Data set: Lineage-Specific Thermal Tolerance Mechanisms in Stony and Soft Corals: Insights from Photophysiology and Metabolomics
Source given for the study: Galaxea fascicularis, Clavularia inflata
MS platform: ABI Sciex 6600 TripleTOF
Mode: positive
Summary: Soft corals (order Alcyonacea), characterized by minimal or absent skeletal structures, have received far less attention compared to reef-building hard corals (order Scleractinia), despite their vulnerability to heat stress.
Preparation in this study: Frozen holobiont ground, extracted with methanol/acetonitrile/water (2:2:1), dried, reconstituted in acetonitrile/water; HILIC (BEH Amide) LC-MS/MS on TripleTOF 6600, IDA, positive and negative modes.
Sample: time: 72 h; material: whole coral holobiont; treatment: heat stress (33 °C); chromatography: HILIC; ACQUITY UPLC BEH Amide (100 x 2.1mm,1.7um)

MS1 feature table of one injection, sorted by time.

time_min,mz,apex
2.03,586.371,7.5e6
2.03,98.060,4.4e6
2.03,357.132,2.6e6
2.03,474.379,2.3e6
2.03,205.084,1.3e6
2.03,176.035,1.0e6
2.03,570.179,9.1e5
2.03,829.575,8.9e5
2.03,147.067,8.8e5
2.04,516.478,1.7e6
2.04,568.382,1.6e6
2.04,116.107,9.6e5
2.05,696.541,8.4e6
2.05,534.400,6.3e6
2.05,290.269,3.4e6
2.05,534.488,3.0e6
2.05,799.596,1.8e6
2.05,734.564,1.8e6
2.05,714.556,1.5e6
2.05,136.112,1.0e6
2.05,156.049,1.0e6
2.06,556.382,8.1e6
2.06,893.633,1.3e6
2.06,127.073,1.2e6
2.06,194.154,8.7e5
2.06,682.525,8.5e5
2.07,255.090,1.1e6
2.07,462.342,1.0e6
2.09,542.367,5.0e6
2.09,761.647,2.0e6
2.09,390.264,1.4e6
2.09,738.661,1.1e6
2.09,165.077,9.7e5
2.09,211.098,8.3e5
2.10,520.385,2.7e6
2.10,892.630,2.1e6
2.10,81.045,1.8e6
2.10,154.109,9.0e5
2.10,215.104,8.9e5
2.11,758.629,5.2e6
2.11,814.623,3.8e6
2.11,950.581,1.8e6
2.11,149.071,9.3e5
2.11,373.183,9.2e5
2.11,92.068,8.6e5
2.12,97.076,1.0e7
2.12,826.594,7.6e6
2.12,760.643,3.5e6
2.12,746.633,2.6e6
2.12,925.576,1.2e6
2.12,449.346,1.1e6
2.12,130.061,9.5e5
2.12,88.051,7.9e5
2.13,124.087,1.2e7
2.13,972.568,4.3e6
2.13,756.615,3.3e6
2.13,946.552,3.0e6
2.13,806.628,1.8e6
2.13,506.311,1.3e6
2.13,186.103,1.3e6
2.13,188.118,1.3e6
2.13,635.467,1.2e6
2.13,446.327,1.1e6
2.13,75.055,9.4e5
2.13,331.227,8.9e5
2.14,776.580,1.2e7
2.14,732.614,1.1e7
2.14,974.582,4.8e6
2.14,345.206,2.4e6
2.14,375.261,1.5e6
2.14,118.086,1.3e6
2.14,979.539,1.2e6
2.14,990.579,1.1e6
2.15,948.567,3.8e6
2.15,448.342,3.6e6
2.15,780.613,2.7e6
2.15,78.287,1.7e6
2.15,856.607,1.6e6
2.15,97.068,1.1e6
2.15,177.066,1.1e6
2.15,977.524,9.9e5
2.15,858.622,9.8e5
2.15,549.267,9.6e5
2.15,951.585,8.5e5
2.16,452.247,4.3e6
2.16,774.565,4.2e6
2.16,827.596,3.9e6
2.16,752.588,3.8e6
2.16,754.600,3.3e6
2.16,910.643,2.7e6
2.16,973.573,2.4e6
2.16,721.617,1.8e6
2.16,206.154,1.7e6
2.16,953.522,1.1e6
2.16,736.644,1.1e6
2.17,718.597,6.9e6
2.17,814.591,4.5e6
2.17,742.601,2.1e6
2.17,757.619,1.7e6
2.17,115.050,9.9e5
2.17,840.648,9.7e5
2.18,830.588,5.6e6
2.18,831.602,2.5e6
2.18,860.599,1.9e6
2.18,723.633,1.8e6
2.18,976.590,1.2e6
2.18,960.567,9.5e5
2.18,966.577,9.0e5
2.18,194.154,8.7e5
2.18,980.545,8.7e5
2.20,89.068,3.4e6
2.20,744.615,2.5e6
2.20,130.159,2.3e6
2.20,745.619,2.0e6
2.20,74.287,1.9e6
2.20,740.586,1.9e6
2.20,101.035,1.1e6
2.20,446.348,1.0e6
2.21,716.583,1.2e7
2.21,359.266,1.1e7
2.21,690.566,8.7e6
2.21,695.601,7.6e6
2.21,731.602,5.5e6
2.21,831.555,5.3e6
2.21,174.022,5.1e6
2.21,750.568,3.9e6
2.21,805.584,2.4e6
2.21,470.421,2.3e6
2.21,847.589,1.5e6
2.21,576.390,1.1e6
2.21,76.954,8.2e5
2.21,163.123,8.2e5
2.21,149.107,8.1e5
2.22,939.548,5.6e6
2.22,155.082,3.4e6
2.22,198.124,1.5e6
2.22,738.569,1.4e6
2.22,87.068,8.2e5
2.23,714.566,7.7e6
2.23,728.582,7.4e6
2.23,226.107,4.2e6
2.23,720.613,4.0e6
2.23,304.300,4.0e6
2.23,785.617,3.1e6
2.23,734.627,2.8e6
2.23,213.088,1.3e6
2.23,176.058,9.3e5
2.23,153.077,9.1e5
2.24,955.543,1.3e7
2.24,710.535,3.9e6
2.24,724.551,3.6e6
2.24,761.614,2.6e6
2.24,486.358,2.5e6
2.24,429.420,1.8e6
2.24,1088.598,1.7e6
2.24,185.082,1.4e6
2.24,609.451,1.2e6
2.24,75.397,1.2e6
2.24,712.637,1.2e6
2.24,894.702,1.1e6
2.24,178.134,1.0e6
2.24,73.839,9.3e5
2.24,139.062,8.5e5
2.25,681.585,1.3e7
2.25,756.577,1.2e7
2.25,676.551,1.1e7
2.25,648.520,8.1e6
2.25,684.607,6.0e6
2.25,954.681,4.6e6
2.25,759.597,3.4e6
2.25,150.077,2.8e6
2.25,460.343,2.2e6
2.25,800.701,1.7e6
2.25,722.536,1.7e6
2.25,201.088,1.5e6
2.25,764.548,1.5e6
2.25,747.598,1.3e6
2.25,208.097,1.3e6
2.25,112.051,1.1e6
2.26,607.183,4.1e6
2.26,200.053,2.5e6
2.26,230.248,1.8e6
2.26,140.082,1.6e6
2.26,74.063,1.6e6
2.27,670.589,8.6e6
2.27,732.577,8.5e6
2.27,688.551,8.4e6
2.27,730.561,7.4e6
2.27,662.535,5.4e6
2.27,72.730,4.1e6
2.27,686.535,3.1e6
2.27,784.578,2.9e6
2.27,75.844,2.3e6
2.27,800.505,1.8e6
2.27,764.639,1.4e6
2.27,692.546,1.3e6
2.27,757.549,1.3e6
2.27,75.621,1.1e6
2.27,75.956,9.8e5
2.28,734.591,4.7e6
2.28,194.081,3.9e6
2.28,736.608,2.2e6
2.28,347.221,2.0e6
2.28,634.504,1.8e6
2.28,182.190,1.7e6
2.28,764.602,1.4e6
2.28,97.178,1.4e6
2.28,761.650,1.2e6
2.28,804.670,1.2e6
2.28,160.045,1.1e6
2.28,158.071,1.1e6
2.30,656.574,1.1e7
2.30,712.550,8.1e6
2.30,256.300,4.3e6
2.30,684.520,3.5e6
2.30,696.520,2.8e6
2.30,900.550,2.7e6
2.30,358.368,2.7e6
2.30,708.519,2.4e6
2.30,70.949,1.7e6
2.30,380.279,1.4e6
2.30,74.399,1.3e6
2.30,778.652,1.2e6
2.30,165.102,1.1e6
2.31,706.561,7.5e6
2.31,96.954,7.4e6
2.31,708.576,6.5e6
2.31,97.066,4.3e6
2.31,446.326,2.1e6
2.31,548.394,1.9e6
2.31,908.696,1.8e6
2.31,316.321,1.7e6
2.31,790.657,1.2e6
2.31,216.124,8.2e5
2.32,97.179,5.6e6
2.32,894.585,4.4e6
2.32,888.597,4.2e6
2.32,914.600,2.7e6
2.32,72.506,1.7e6
2.32,88.736,1.7e6
2.32,158.012,1.6e6
2.32,344.352,1.5e6
2.32,72.282,1.0e6
2.33,622.505,7.1e6
2.33,330.336,5.9e6
2.33,824.653,5.4e6
2.33,873.563,5.3e6
2.33,830.566,3.4e6
2.33,71.173,3.3e6
2.33,71.284,1.5e6
2.33,150.055,1.5e6
2.33,680.545,1.4e6
2.33,655.537,1.2e6
2.34,684.573,6.1e6
2.34,86.956,5.8e6
2.34,429.420,5.5e6
2.34,284.295,4.4e6
2.34,85.399,4.3e6
2.34,682.562,4.3e6
2.34,228.269,3.4e6
2.34,303.309,2.9e6
2.34,835.602,2.9e6
2.34,88.290,2.8e6
2.34,807.610,2.8e6
2.34,417.787,2.5e6
2.34,822.635,2.3e6
2.34,950.744,1.8e6
2.34,620.488,1.5e6
2.34,764.557,1.5e6
2.34,626.570,1.4e6
2.34,74.096,1.3e6
2.34,716.545,1.2e6
2.34,71.060,1.0e6
2.35,792.589,8.1e6
2.35,88.737,5.4e6
2.35,656.543,4.8e6
2.35,500.394,4.2e6
2.35,85.510,3.4e6
2.35,522.378,2.8e6
2.35,762.625,2.5e6
2.35,90.956,1.8e6
2.35,724.644,1.8e6
2.35,878.612,1.6e6
2.35,667.535,1.2e6
2.35,199.157,1.2e6
2.36,808.578,1.2e7
2.36,826.619,1.2e7
2.36,86.957,1.0e7
2.36,804.583,8.6e6
2.36,88.512,7.3e6
2.36,87.068,4.9e6
2.36,904.592,4.2e6
2.36,86.097,2.3e6
2.36,392.292,2.2e6
2.36,452.389,2.1e6
2.36,794.091,2.0e6
2.36,520.363,1.4e6
2.37,808.624,1.0e7
2.37,85.511,6.8e6
2.37,738.541,3.5e6
2.37,611.540,2.8e6
2.37,636.495,2.2e6
2.37,574.396,1.9e6
2.37,85.622,1.9e6
2.37,87.179,1.3e6
2.38,798.590,4.7e6
2.38,375.260,3.6e6
2.38,361.273,2.7e6
2.38,89.290,2.5e6
2.38,763.513,2.4e6
2.38,246.149,1.6e6
2.38,85.175,1.4e6
2.38,107.060,1.2e6
2.38,98.096,1.0e6
2.39,799.593,4.4e6
2.39,200.153,2.2e6
2.39,585.424,1.8e6
2.39,611.508,1.8e6
2.41,576.389,1.3e7
2.41,474.379,7.3e6
2.41,780.551,6.3e6
2.41,742.572,5.6e6
2.41,790.619,4.5e6
2.41,87.068,2.0e6
2.41,750.621,1.6e6
2.41,724.525,1.3e6
2.42,496.363,3.8e6
2.42,740.557,3.2e6
2.42,613.554,1.6e6
2.42,142.159,1.6e6
2.42,87.400,1.4e6
2.42,198.124,1.3e6
2.42,140.082,1.2e6
2.42,166.097,1.1e6
2.43,888.597,4.6e6
2.43,770.557,3.7e6
2.43,766.535,2.9e6
2.43,494.348,2.8e6
2.43,472.363,1.8e6
2.44,756.553,1.1e7
2.44,83.060,1.0e7
2.44,744.585,9.4e6
2.44,862.571,3.8e6
2.44,84.286,3.6e6
2.44,84.510,2.6e6
2.44,138.066,2.3e6
2.44,846.614,1.9e6
2.44,650.439,1.8e6
2.44,204.087,1.7e6
2.44,84.397,1.5e6
2.44,144.982,1.4e6
2.44,97.040,1.3e6
2.44,225.123,1.3e6
2.44,84.621,1.2e6
2.45,748.571,6.2e6
2.45,738.661,4.9e6
2.45,746.564,2.5e6
2.45,841.566,2.2e6
2.45,580.435,1.7e6
2.45,96.081,1.3e6
2.46,156.150,1.2e7
2.46,732.550,6.3e6
2.46,316.321,4.3e6
2.47,750.539,5.5e6
2.47,446.347,4.7e6
2.47,784.646,4.2e6
2.47,806.628,3.9e6
2.47,830.580,2.6e6
2.47,90.291,2.6e6
2.48,756.613,1.1e7
2.48,448.342,1.1e7
2.48,798.598,1.0e7
2.48,746.632,8.3e6
2.48,892.630,6.8e6
2.48,342.206,4.5e6
2.48,88.112,3.3e6
2.48,734.563,3.1e6
2.48,864.571,2.4e6
2.48,242.284,2.3e6
2.48,261.233,1.8e6
2.48,770.630,1.5e6
2.49,136.062,1.2e7
2.49,744.617,8.0e6
2.49,78.287,4.8e6
2.49,128.143,2.8e6
2.49,78.399,2.2e6
2.49,81.402,1.4e6
2.50,816.599,1.3e7
2.50,722.629,1.0e7
2.50,780.612,7.5e6
2.50,74.287,4.1e6
2.50,755.601,4.0e6
2.50,805.617,1.4e6
2.50,139.098,1.2e6
2.50,81.178,1.2e6
2.50,297.144,1.1e6
2.50,615.441,9.5e5
2.52,774.566,1.2e7
2.52,752.583,1.2e7
2.52,720.613,9.8e6
